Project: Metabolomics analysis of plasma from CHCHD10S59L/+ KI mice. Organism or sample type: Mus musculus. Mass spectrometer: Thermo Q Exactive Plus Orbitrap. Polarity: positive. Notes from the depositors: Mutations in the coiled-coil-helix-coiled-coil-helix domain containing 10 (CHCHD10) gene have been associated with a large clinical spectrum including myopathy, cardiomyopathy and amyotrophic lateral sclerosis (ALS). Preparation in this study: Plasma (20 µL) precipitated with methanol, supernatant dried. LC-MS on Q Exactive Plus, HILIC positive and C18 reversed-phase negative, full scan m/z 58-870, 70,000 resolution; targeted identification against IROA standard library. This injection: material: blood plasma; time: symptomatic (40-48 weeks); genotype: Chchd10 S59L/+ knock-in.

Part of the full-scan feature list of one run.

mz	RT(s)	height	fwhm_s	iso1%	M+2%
102.092	6	3.7e5	27	-	-
123.100	8	3.3e5	10	-	-
114.056	8	3.0e5	22	-	-
130.159	11	4.3e5	32	-	-
123.100	20	3.5e5	7	-	-
120.102	26	3.3e5	8	-	-
102.092	31	3.5e5	2	-	-
83.061	32	1.5e6	66	6	-
120.102	32	3.3e5	4	-	-
123.100	33	3.6e5	44	-	-
104.071	34	3.3e5	12	-	-
139.123	36	8.4e5	11	9	-
111.092	38	4.4e5	19	-	-
130.159	38	4.1e5	6	-	-
72.082	40	3.4e5	5	-	-
72.082	41	3.2e5	8	-	-
120.102	44	3.7e5	11	-	-
114.056	45	3.0e5	35	-	-
120.102	47	3.4e5	10	-	-
149.024	49	3.8e5	15	-	-
120.102	54	3.5e5	1	-	-
102.092	55	4.1e5	23	-	-
104.071	57	3.4e5	24	-	-
120.102	57	3.4e5	10	-	-
124.087	60	4.3e5	8	-	-
70.066	60	3.3e5	7	-	-
257.082	61	4.0e5	2	18	-
271.061	61	3.6e5	3	19	-
255.066	62	1.4e6	3	17	-
321.074	62	5.7e5	3	16	9
116.053	62	3.4e5	2	-	-
285.077	62	3.9e5	3	-	-
243.102	62	4.6e5	3	19	-
265.098	63	4.4e5	2	14	-
235.093	63	3.5e5	2	-	-
247.087	63	3.0e5	2	23	-
133.053	63	6.3e5	2	-	-
331.043	66	6.4e5	4	-	-
312.226	66	1.3e6	4	-	-
869.726	66	4.9e5	3	-	-
778.658	66	4.2e5	4	52	-
820.669	66	3.8e5	3	-	-
724.624	66	3.1e5	4	-	-
846.759	66	3.0e5	4	-	-
766.658	66	9.6e5	3	61	-
764.643	66	9.1e5	3	45	-
740.550	66	8.6e5	3	49	-
820.633	66	8.6e5	3	45	-
790.658	66	7.6e5	3	54	-
792.673	66	7.1e5	3	48	-
782.654	66	5.8e5	3	63	-
788.643	66	5.6e5	4	61	-
808.668	66	5.4e5	3	-	-
804.638	66	5.2e5	3	-	-
343.228	66	3.6e5	3	-	-
578.524	66	3.4e5	3	-	-
682.616	66	3.1e5	3	-	-
794.617	67	7.7e5	3	51	-
806.653	67	6.6e5	4	51	-
794.653	67	5.3e5	3	48	-
776.643	67	4.8e5	3	61	-
750.625	67	4.5e5	3	48	-
752.641	67	4.5e5	4	-	-
792.637	67	4.2e5	3	52	-
637.561	67	3.8e5	3	-	-
778.623	67	3.5e5	2	54	-
603.537	67	3.3e5	4	-	-
780.638	67	7.5e5	3	42	-
710.574	67	7.1e5	3	59	-
636.558	67	5.3e5	3	-	-
722.610	67	5.3e5	3	56	-
601.521	67	4.7e5	4	37	-
796.669	67	4.7e5	3	50	-
162.136	67	4.3e5	5	-	-
808.632	67	4.1e5	3	-	-
764.608	67	3.8e5	3	-	-
818.617	67	3.6e5	3	59	-
632.499	67	3.4e5	3	-	-
760.589	67	3.3e5	4	-	-
848.774	67	3.3e5	5	-	-
679.569	67	1.7e6	4	54	20
712.592	67	1.5e6	3	-	-
279.196	67	1.4e6	3	21	-
577.521	67	7.4e5	4	-	-
575.506	67	6.5e5	4	39	-
381.353	67	6.1e5	6	-	-
796.630	67	4.9e5	3	43	-
634.543	67	4.8e5	3	51	-
633.400	67	4.5e5	3	-	-
806.616	67	4.1e5	3	-	-
187.149	67	4.1e5	7	-	-
780.603	67	4.0e5	4	-	-
818.653	67	3.6e5	3	54	-
686.561	67	3.3e5	2	-	-
610.542	67	3.1e5	3	-	-
790.622	67	3.1e5	3	-	-
659.542	67	3.0e5	3	-	-
761.594	67	3.0e5	3	-	-
315.196	67	2.3e6	6	23	-
243.211	67	1.4e6	6	18	-
203.180	67	8.0e5	6	-	-
189.164	67	7.8e5	7	-	-
261.186	67	7.7e5	4	-	-
703.568	67	7.3e5	4	60	-
215.180	67	6.4e5	4	-	-
229.196	67	6.4e5	4	-	-
219.211	67	5.7e5	6	-	-
205.123	67	5.7e5	6	-	-
778.597	67	5.5e5	4	-	-
589.484	67	4.8e5	3	-	-
680.482	67	4.5e5	3	-	-
617.516	67	4.4e5	4	51	-
685.558	67	4.3e5	3	-	-
273.258	67	4.1e5	4	-	-
618.569	67	4.0e5	3	-	-
801.555	67	3.5e5	3	-	-
766.622	67	3.4e5	3	-	-
155.086	67	3.3e5	5	-	-
714.606	68	1.3e6	3	49	-
687.574	68	6.7e5	3	54	-
320.231	68	5.9e5	4	-	-
750.569	68	5.9e5	4	-	-
605.480	68	5.6e5	4	-	-
648.392	68	5.5e5	3	-	-
339.290	68	5.3e5	6	-	-
287.274	68	4.6e5	4	-	-
313.275	68	4.3e5	5	-	-
615.501	68	4.0e5	3	-	-
822.647	68	4.0e5	4	-	-
195.102	68	3.8e5	5	-	-
265.217	68	3.7e5	3	-	-
629.480	68	3.5e5	5	-	-
626.538	68	3.4e5	3	-	-
743.563	68	3.3e5	3	-	-
709.543	68	3.2e5	3	-	-
652.553	68	3.2e5	3	-	-
591.501	68	3.1e5	3	-	-
231.139	68	3.0e5	3	-	-
869.377	68	2.2e6	3	-	-
719.564	68	1.9e6	4	53	-
752.585	68	1.8e6	4	52	-
738.605	68	1.8e6	4	58	22
615.370	68	1.5e6	3	41	-
638.339	68	1.3e6	3	-	-
770.595	68	1.2e6	4	49	-
576.467	68	1.0e6	3	30	-
733.543	68	9.8e5	4	-	-
784.576	68	9.0e5	3	63	-
701.553	68	8.8e5	5	61	-
631.496	68	7.7e5	4	-	-
695.561	68	7.4e5	3	-	-
713.595	68	7.4e5	3	-	-
668.548	68	7.2e5	3	40	-
397.384	68	6.8e5	5	38	-
640.518	68	6.3e5	3	48	-
633.511	68	5.9e5	3	48	-
205.196	68	5.2e5	5	-	-
642.532	68	5.1e5	3	-	-
259.243	68	4.9e5	5	-	-
217.196	68	4.7e5	6	-	-
598.485	68	4.6e5	3	-	-
734.574	68	4.4e5	4	-	-
728.585	68	4.3e5	3	-	-
313.290	68	3.8e5	4	-	-
682.527	68	3.4e5	3	-	-
810.611	68	3.4e5	2	-	-
675.538	68	3.2e5	4	-	-
621.313	68	1.7e6	3	42	-
632.397	68	1.1e6	3	-	-
682.366	68	1.0e6	3	31	-
666.533	68	7.8e5	4	41	-
786.591	68	6.8e5	4	48	-
128.063	68	6.8e5	7	-	-
397.348	68	5.9e5	6	-	-
735.556	68	5.9e5	5	-	-
607.496	68	5.0e5	3	47	-
371.102	68	4.9e5	3	-	-
715.533	68	4.7e5	4	49	-
558.490	68	3.9e5	2	-	-
233.118	68	3.8e5	4	-	-
664.517	68	3.8e5	3	-	-
792.578	68	3.8e5	4	-	-
249.149	68	3.8e5	5	-	-
779.603	68	3.6e5	3	-	-
680.512	68	3.5e5	3	-	-
287.176	68	3.3e5	3	-	-
662.594	68	3.2e5	1	-	-
800.571	68	3.2e5	4	-	-
556.439	68	3.1e5	2	-	-
568.473	68	3.0e5	1	-	-
331.191	68	1.8e6	5	-	-
347.186	68	1.5e6	5	-	-
257.227	68	7.5e5	5	-	-
717.548	68	7.4e5	5	50	-
363.182	68	6.8e5	5	-	-
661.558	68	6.6e5	4	50	-
375.218	68	6.3e5	6	-	-
350.206	68	5.7e5	6	-	-
141.070	68	5.3e5	6	-	-
177.091	68	5.3e5	6	-	-
293.176	68	5.0e5	5	-	-
590.484	68	4.6e5	3	-	-
223.133	68	4.4e5	4	-	-
233.154	68	4.3e5	6	-	-
297.186	68	4.2e5	6	-	-
337.025	68	3.8e5	2	-	-
159.081	68	3.6e5	5	-	-
227.128	68	3.4e5	5	-	-
365.197	69	1.3e6	5	30	-
544.365	69	9.0e5	3	-	-
384.371	69	6.6e5	5	-	-
606.480	69	6.0e5	4	-	-
329.176	69	5.6e5	5	-	-
313.181	69	5.1e5	6	-	-
734.545	69	5.0e5	4	-	-
766.563	69	4.9e5	4	-	-
183.102	69	4.8e5	3	-	-
365.321	69	4.8e5	5	-	-
639.343	69	4.3e5	3	-	-
620.495	69	3.5e5	3	-	-
751.551	69	3.5e5	3	-	-
696.507	69	3.3e5	2	-	-
554.459	69	3.0e5	3	-	-
782.560	69	3.0e5	2	-	-
369.229	69	6.8e5	4	-	-
386.351	69	5.1e5	5	-	-
721.576	69	5.1e5	5	-	-
381.317	69	3.5e5	5	-	-
710.486	69	3.1e5	2	-	-
431.180	69	1.8e6	3	31	-
472.335	69	1.8e6	3	34	33
149.024	69	1.5e6	4	-	-
383.208	69	5.6e5	4	-	-
395.244	69	5.5e5	4	-	-
380.338	69	4.8e5	3	-	-
460.295	69	4.4e5	3	-	-
332.195	69	4.4e5	5	-	-
731.526	69	4.1e5	3	-	-
575.470	69	3.3e5	2	-	-
513.286	69	3.3e5	2	-	-
493.390	69	3.1e5	5	-	-
71.086	69	3.0e5	2	-	-
484.307	70	1.2e6	3	-	-
165.091	70	1.1e6	5	-	-
353.233	70	1.0e6	7	-	-
191.107	70	6.2e5	6	-	-
614.481	70	4.2e5	3	-	-
389.197	70	4.1e5	4	-	-
145.065	70	3.2e5	5	-	-
657.343	70	3.2e5	3	-	-
385.348	70	1.4e6	5	-	-
694.580	70	7.9e5	3	49	-
391.285	70	7.7e5	6	-	-
336.190	70	7.4e5	4	-	-
143.086	70	6.0e5	7	-	-
383.234	70	5.1e5	2	-	-
461.400	70	4.8e5	2	-	-
193.086	70	4.6e5	4	-	-
345.171	70	4.2e5	4	-	-
163.076	70	4.2e5	4	-	-
430.289	70	4.0e5	3	-	-
129.070	70	8.4e5	10	-	-
517.337	70	6.8e5	3	-	-
574.449	70	6.3e5	3	-	-
176.107	70	6.0e5	3	-	-
201.164	70	5.4e5	7	-	-
467.375	70	5.4e5	3	-	-
463.379	70	5.3e5	2	-	-
348.190	70	4.0e5	5	-	-
452.395	70	3.6e5	1	-	-
385.224	70	3.5e5	2	-	-
431.353	70	3.1e5	2	-	-
169.102	70	3.0e5	5	-	-
205.159	70	3.0e5	4	-	-
104.063	70	8.7e5	3	-	-
223.170	70	8.1e5	3	-	-
327.233	70	5.9e5	3	-	-
251.129	70	4.5e5	5	-	-
259.170	70	3.3e5	4	-	-
217.108	70	3.1e5	3	-	-
483.276	71	2.2e6	5	36	-
326.233	71	1.9e6	2	-	-
169.086	71	1.4e6	3	-	-
464.448	71	5.2e5	2	-	-
217.159	71	5.0e5	6	-	-
308.223	71	4.9e5	4	-	-
167.071	71	4.7e5	6	-	-
312.218	71	4.2e5	2	-	-
381.192	71	4.0e5	5	-	-
255.175	71	3.7e5	3	-	-
305.176	71	3.4e5	4	-	-
447.349	71	3.3e5	1	-	-
808.574	71	3.2e5	1	-	-
445.369	71	2.3e6	5	30	-
516.334	71	2.1e6	3	-	-
478.463	71	2.0e6	2	41	-
638.517	71	1.2e6	2	47	-
333.171	71	1.0e6	2	-	-
424.365	71	8.4e5	2	-	-
221.154	71	8.4e5	4	-	-
219.175	71	8.1e5	7	-	-
343.228	71	6.0e5	2	-	-
73.029	71	3.9e5	4	-	-
234.149	71	3.7e5	2	-	-
249.113	71	3.5e5	4	-	-
485.567	71	3.1e5	1	-	-
201.128	71	3.0e5	6	-	-
280.236	71	1.9e6	2	-	-
499.270	71	1.5e6	3	27	-
256.155	71	1.3e6	6	-	-
235.133	71	1.2e6	2	-	-
543.345	71	1.1e6	3	-	-
103.055	71	1.1e6	4	-	-
399.327	71	8.8e5	5	-	-
247.133	71	7.8e5	3	-	-
235.170	71	7.6e5	7	-	-
85.065	71	6.7e5	2	-	-
187.112	71	6.5e5	6	-	-
167.107	71	5.9e5	5	-	-
199.112	71	5.8e5	2	-	-
187.097	71	5.7e5	3	-	-
161.096	71	5.6e5	7	-	-
265.217	71	5.0e5	3	-	-
273.186	71	5.0e5	5	-	-
249.222	71	4.8e5	2	-	-
219.139	71	4.4e5	6	-	-
500.302	71	4.4e5	2	-	-
203.144	71	4.1e5	6	-	-
485.006	71	3.8e5	2	-	-
488.329	71	3.4e5	3	-	-
410.401	71	2.2e6	3	-	-
127.076	71	2.1e6	3	-	-
307.227	71	1.8e6	3	25	-
518.312	71	1.4e6	5	-	-
217.123	71	1.3e6	3	-	-
256.228	71	1.1e6	2	-	-
238.144	71	1.1e6	2	-	-
321.243	71	1.0e6	3	-	-
450.432	71	1.0e6	2	-	-
454.390	71	9.9e5	3	-	-
359.222	71	8.9e5	3	-	-
354.265	71	8.8e5	2	-	-
299.201	71	8.7e5	7	-	-
221.118	71	8.0e5	3	-	-
206.154	71	6.7e5	2	-	-
171.117	71	6.7e5	3	-	-
379.249	71	6.6e5	5	-	-
341.212	71	6.6e5	3	-	-
203.107	71	6.4e5	3	-	-
263.201	71	6.0e5	3	-	-
392.390	71	5.7e5	2	-	-
398.364	71	5.6e5	2	-	-
229.123	71	5.4e5	3	-	-
301.181	71	5.3e5	3	-	-
305.248	71	5.0e5	3	-	-
281.191	71	4.8e5	2	-	-
436.416	71	4.7e5	2	-	-
321.207	71	4.7e5	2	-	-
231.160	71	4.6e5	3	-	-
624.500	71	4.6e5	2	-	-
281.248	71	4.5e5	2	-	-
394.406	71	4.2e5	2	-	-
276.205	71	4.1e5	2	-	-
415.322	71	4.0e5	3	-	-
652.496	71	3.7e5	2	-	-
421.319	72	2.3e6	3	-	-
366.374	72	2.0e6	2	32	-
321.316	72	1.5e6	2	-	-
254.212	72	1.2e6	3	-	-
224.165	72	1.1e6	3	-	-
272.223	72	8.2e5	2	-	-
399.148	72	6.3e5	3	-	-
352.358	72	5.3e5	2	-	-
129.091	72	5.3e5	4	-	-
111.045	72	5.1e5	4	-	-
413.245	72	4.5e5	2	-	-
325.217	72	4.3e5	2	-	-
157.123	72	3.1e5	3	-	-
408.385	72	2.0e6	3	-	-
523.247	72	1.9e6	3	42	-
507.273	72	1.8e6	3	32	-
309.207	72	1.7e6	7	-	-
214.181	72	1.5e6	4	-	-
207.138	72	9.5e5	4	-	-
251.201	72	9.4e5	3	-	-
79.055	72	8.3e5	2	-	-
415.358	72	7.4e5	2	-	-
289.217	72	7.2e5	2	-	-
621.626	72	6.9e5	1	-	-
85.029	72	5.5e5	5	-	-
675.679	72	4.7e5	1	-	-
267.207	72	4.3e5	1	-	-
298.311	72	2.3e6	3	-	-
311.314	72	1.8e6	4	-	-
406.369	72	1.1e6	4	-	-
242.176	72	1.1e6	3	-	-
227.165	72	1.0e6	2	-	-
249.170	72	7.2e5	2	-	-
411.404	72	6.6e5	2	-	-
245.175	72	9.8e5	2	-	-
